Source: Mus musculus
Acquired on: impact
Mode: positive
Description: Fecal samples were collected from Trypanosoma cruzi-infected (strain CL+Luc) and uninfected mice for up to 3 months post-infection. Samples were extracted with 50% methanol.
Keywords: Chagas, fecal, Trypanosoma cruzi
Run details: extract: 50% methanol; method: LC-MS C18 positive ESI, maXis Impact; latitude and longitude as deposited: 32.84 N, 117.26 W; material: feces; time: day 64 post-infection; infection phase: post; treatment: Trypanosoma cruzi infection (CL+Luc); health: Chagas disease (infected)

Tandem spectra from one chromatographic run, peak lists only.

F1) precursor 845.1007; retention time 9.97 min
447.2953|42
563.3755|43
790.1942|70
790.5295|100
790.8622|72
791.1961|39
841.9185|40
842.2486|57
842.5794|61
843.5784|100

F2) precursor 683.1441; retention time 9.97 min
99.0847|59
115.0784|43
117.0945|100
133.0904|47
157.1248|39
175.1358|56
505.3328|45
679.4511|68
679.6998|59
680.4575|49

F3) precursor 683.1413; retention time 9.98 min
87.0475|41
115.0785|36
117.0942|100
157.1263|38
175.1362|44
233.1782|41
447.2938|47
505.3325|38
679.4500|70
679.6924|37

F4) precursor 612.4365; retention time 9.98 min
117.0947|73
389.2528|78
395.2531|72
409.2711|62
424.2761|68
447.2928|92
453.2948|71
482.3158|65
609.3998|100
609.6488|77

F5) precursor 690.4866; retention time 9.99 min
117.0949|100
133.0889|53
175.1360|53
389.2529|63
447.2939|84
454.2827|56
634.4296|58
687.4497|66
687.7820|66
688.1180|53

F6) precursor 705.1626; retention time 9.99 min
117.0948|46
389.2478|49
447.2896|80
476.2963|43
505.3279|58
563.3712|59
621.4108|38
682.7933|76
683.1241|100
683.4593|71

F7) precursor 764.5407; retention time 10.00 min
117.0949|5
712.1443|11
712.4784|11
712.8126|7
760.8403|56
761.1759|100
761.5107|86
761.8445|40
762.1794|17
762.5134|7

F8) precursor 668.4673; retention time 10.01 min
87.0490|46
99.0850|50
108.0895|53
117.0946|100
157.1244|47
175.1366|78
233.1768|65
389.2526|42
447.2939|44
665.4424|44

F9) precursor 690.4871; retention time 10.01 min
117.0947|90
389.2519|100
396.2440|67
425.2667|82
447.2946|88
454.2856|65
621.4181|62
668.1183|65
668.4508|63
679.4597|62

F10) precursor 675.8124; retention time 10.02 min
117.0950|48
389.2509|37
409.2714|35
447.2931|44
461.2951|35
490.3134|40
505.3366|34
673.1129|42
673.9553|85
674.2056|100

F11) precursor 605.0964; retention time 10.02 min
87.0488|55
108.0905|65
117.0949|100
137.1110|56
175.1358|52
233.1776|63
389.2525|88
447.2915|99
505.3389|57
563.3745|56

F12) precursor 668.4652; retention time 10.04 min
108.0898|40
115.0798|38
117.0946|100
157.1255|48
175.1360|70
389.2540|51
447.2952|61
505.3360|56
563.3785|47
621.4162|39

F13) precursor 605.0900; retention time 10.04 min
99.0851|44
117.0959|100
175.1358|63
233.1772|47
375.2349|59
389.2549|86
433.2796|54
447.2939|83
505.3381|54
603.4138|64

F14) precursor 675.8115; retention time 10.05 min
117.0944|44
175.1370|40
380.2484|34
389.2516|33
432.2759|29
447.2953|46
461.2941|32
490.3161|34
673.9563|72
674.2078|100

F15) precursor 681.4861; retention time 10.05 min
117.0951|17
389.2531|15
447.2941|19
563.3759|14
621.4166|14
677.7822|64
678.1188|100
678.4542|81
678.7897|26
679.4562|22

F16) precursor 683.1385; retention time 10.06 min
117.0936|87
157.1268|63
175.1364|70
389.2528|81
447.2954|89
461.2933|56
505.3351|100
563.3792|60
621.4194|66
679.4576|66

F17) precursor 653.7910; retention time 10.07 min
87.0489|66
108.0902|72
117.0945|100
157.1248|78
175.1365|88
389.2523|69
447.2934|79
505.3335|66
621.4200|67
652.1915|62

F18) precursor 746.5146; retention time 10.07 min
99.0842|46
108.0899|57
115.0783|51
117.0952|100
157.1263|52
175.1353|75
233.1783|43
692.4601|40
743.4919|35
743.7544|34

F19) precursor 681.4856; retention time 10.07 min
117.0951|10
389.2536|10
447.2950|13
505.3367|9
563.3795|11
677.7858|59
678.1174|100
678.4504|68
678.7876|27
679.4554|19

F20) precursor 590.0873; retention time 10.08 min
108.0898|86
115.0801|46
117.0944|67
157.1246|41
175.1354|77
389.2523|62
447.2949|79
505.3341|73
563.3824|48
587.5475|100

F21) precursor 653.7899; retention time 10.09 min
87.0490|58
117.0941|100
157.1255|60
175.1364|80
389.2505|85
447.2930|89
505.3352|82
563.3768|71
621.4178|61
652.1918|75

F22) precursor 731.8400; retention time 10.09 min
87.0494|61
99.0843|65
115.0778|66
117.0947|100
157.1254|66
175.1351|88
177.1168|57
677.4535|63
677.7839|63
682.7956|66

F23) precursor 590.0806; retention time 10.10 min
108.0896|55
117.0938|45
157.1254|60
175.1361|66
389.2536|74
447.2916|80
505.3362|83
563.3758|52
587.5492|100
588.5488|37

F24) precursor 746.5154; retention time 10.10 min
87.0483|37
108.0903|41
115.0792|40
117.0948|100
157.1243|45
175.1349|70
233.1764|39
447.2935|47
563.3728|34
731.4932|42

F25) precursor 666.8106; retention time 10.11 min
447.2949|16
505.3340|12
563.3769|14
663.1071|33
663.1995|17
663.4432|100
663.7013|17
663.7761|52
664.1113|22
664.4435|14

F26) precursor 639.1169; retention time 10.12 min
87.0481|56
99.0842|51
108.0902|71
117.0941|100
157.1254|54
175.1366|66
389.2523|57
447.2949|62
505.3329|60
635.6689|47

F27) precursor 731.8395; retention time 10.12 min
99.0844|72
115.0788|65
117.0938|100
133.0891|65
157.1233|66
505.3299|76
563.3727|77
621.4218|79
677.4426|65
677.7864|68

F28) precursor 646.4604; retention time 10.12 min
117.0946|85
380.2477|53
388.2469|61
389.2527|65
405.2476|62
417.2650|63
446.2871|77
447.2923|100
475.3080|71
505.3354|55

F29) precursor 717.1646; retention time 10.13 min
99.0843|68
108.0895|55
117.0943|100
175.1370|88
233.1777|71
447.2951|58
468.2958|61
475.3027|55
668.4554|55
695.4558|59

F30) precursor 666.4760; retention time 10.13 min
447.2950|9
505.3354|9
662.7722|28
662.9457|16
663.1072|85
663.1991|21
663.4419|100
663.7012|14
663.7750|38
664.1100|16
